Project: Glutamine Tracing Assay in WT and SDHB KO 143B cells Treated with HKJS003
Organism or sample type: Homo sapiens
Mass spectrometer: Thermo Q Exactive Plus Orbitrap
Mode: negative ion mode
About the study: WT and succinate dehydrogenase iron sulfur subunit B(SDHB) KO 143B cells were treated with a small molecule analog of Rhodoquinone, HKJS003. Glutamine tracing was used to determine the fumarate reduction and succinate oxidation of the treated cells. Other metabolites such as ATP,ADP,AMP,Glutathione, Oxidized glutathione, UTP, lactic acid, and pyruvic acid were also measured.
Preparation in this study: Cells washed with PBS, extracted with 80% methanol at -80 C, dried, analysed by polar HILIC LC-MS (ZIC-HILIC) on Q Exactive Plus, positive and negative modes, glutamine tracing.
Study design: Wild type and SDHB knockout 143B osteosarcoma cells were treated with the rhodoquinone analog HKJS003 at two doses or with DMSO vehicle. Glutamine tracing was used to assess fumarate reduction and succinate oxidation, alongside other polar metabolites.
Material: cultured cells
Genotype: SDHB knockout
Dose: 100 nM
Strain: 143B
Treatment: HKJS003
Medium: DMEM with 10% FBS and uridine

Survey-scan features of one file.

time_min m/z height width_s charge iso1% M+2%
10.12 199.073 8.6e4 16 - - -
10.12 354.839 7.6e4 26 1 19 -
10.13 426.012 7.0e4 9 - - -
10.15 296.820 9.8e4 46 - - -
10.15 173.118 6.2e4 20 - - -
10.17 319.044 4.0e5 12 1 14 -
10.17 144.110 6.5e4 7 - - -
10.17 417.021 6.4e4 9 - - -
10.17 418.970 6.4e4 13 - - -
10.17 198.898 6.2e4 49 - - -
10.17 365.042 5.0e4 10 - - -
10.19 241.012 2.0e5 11 - - -
10.19 115.014 1.4e5 20 - - -
10.19 140.046 1.4e5 15 - - -
10.19 162.078 1.1e5 26 - - -
10.19 159.030 1.0e5 22 - - -
10.19 132.019 9.4e4 4 - - -
10.19 205.072 8.3e4 16 - - -
10.19 101.018 7.6e4 230 - - -
10.19 132.029 7.5e4 12 - - -
10.19 155.035 7.3e4 16 - - -
10.19 115.050 7.1e4 33 - - -
10.19 203.057 6.6e4 19 - - -
10.20 496.933 5.6e4 15 - - -
10.22 416.967 1.6e5 12 1 11 -
10.22 199.001 1.5e5 15 - - -
10.22 359.949 1.2e5 12 - - -
10.22 454.977 8.3e4 9 - - -
10.22 585.215 7.3e4 15 1 28 -
10.22 571.199 9.2e4 15 1 25 -
10.22 478.922 5.1e4 15 - - -
10.24 378.982 1.9e5 13 1 8 -
10.24 337.000 7.1e4 12 - - -
10.24 406.078 7.0e4 12 - - -
10.25 349.054 2.0e5 16 1 10 -
10.25 425.081 1.8e5 12 - - -
10.25 476.959 1.4e5 14 1 9 -
10.25 643.292 1.4e5 12 - - -
10.25 398.956 5.6e4 13 - - -
10.27 563.114 4.5e5 9 1 22 7
